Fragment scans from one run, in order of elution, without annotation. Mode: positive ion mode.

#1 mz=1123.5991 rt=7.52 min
Ion m/z	I(rel)
295.1619	48
344.1814	73
392.2158	35
472.2381	21
511.2918	27
539.2831	100
540.2844	27
583.3156	32
652.3690	60
780.4323	21

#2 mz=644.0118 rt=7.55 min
Ion m/z	I(rel)
135.0787	7
147.1003	8
183.1512	6
205.1395	9
230.1389	21
231.1216	10
437.1919	100
438.1996	39
439.2041	8
644.0162	12

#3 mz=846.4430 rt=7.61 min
Ion m/z	I(rel)
119.0858	39
120.0900	4
135.0794	9
281.1405	13
415.2113	28
416.2138	10
437.1938	100

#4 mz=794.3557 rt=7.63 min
Ion m/z	I(rel)
230.1143	8
292.2063	36
293.2061	9
437.1945	37
438.1987	17
614.2953	8
674.3142	15
734.3276	28
735.3347	16
794.3600	100

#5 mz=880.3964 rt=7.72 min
Ion m/z	I(rel)
194.1108	11
244.1321	14
318.2265	12
437.1896	20
640.2943	12
700.3324	13
760.3456	12
820.3706	63
821.3890	13
880.3896	100

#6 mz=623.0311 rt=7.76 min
Ion m/z	I(rel)
393.9706	26
413.9769	13
415.9717	12
455.9859	18
475.9937	25
477.9892	33
540.0050	100
541.0084	11
558.0164	35
623.0317	88

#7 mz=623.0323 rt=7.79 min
Ion m/z	I(rel)
331.9524	14
393.9691	20
413.9754	17
415.9724	15
455.9875	18
475.9924	20
477.9897	38
540.0054	100
558.0167	35
623.0314	91

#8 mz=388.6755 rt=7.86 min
Ion m/z	I(rel)
136.0748	65
143.0810	18
159.0701	28
171.0170	28
185.0883	18
197.1304	52
203.1037	100
225.1232	30
234.1315	18
309.2864	25

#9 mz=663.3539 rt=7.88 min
Ion m/z	I(rel)
141.0680	6
176.1297	6
220.1534	5
238.1649	5
245.1267	5
247.1111	5
264.1796	6
338.1348	6
370.2164	5
663.3558	100

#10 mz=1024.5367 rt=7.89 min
Ion m/z	I(rel)
245.1166	51
295.1635	59
392.2184	59
455.2679	28
539.2879	100
540.2852	35
583.3271	46
584.3234	31
652.3670	64
653.3773	36

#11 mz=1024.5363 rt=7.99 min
Ion m/z	I(rel)
245.1143	57
295.1645	98
373.1742	18
392.2182	62
511.2900	26
539.2870	100
540.2867	30
583.3220	48
584.3280	30
652.3728	46

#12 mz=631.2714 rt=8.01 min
Ion m/z	I(rel)
183.0898	17
184.0764	32
229.0955	100
229.1581	13
230.1026	11
249.1681	12
255.1478	12
258.1104	32
571.2529	15
631.2753	20

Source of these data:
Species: Staphylococcus aureus
Mass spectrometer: maXis
Sample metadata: treatment: monoculture; method: C18 reversed phase, maXis Q-TOF, ESI positive; medium: BHI with XAD16; strain: JE2; material: culture XAD16 extract; setting: anaerobic; extract: methanol-water (4:1)
Dataset: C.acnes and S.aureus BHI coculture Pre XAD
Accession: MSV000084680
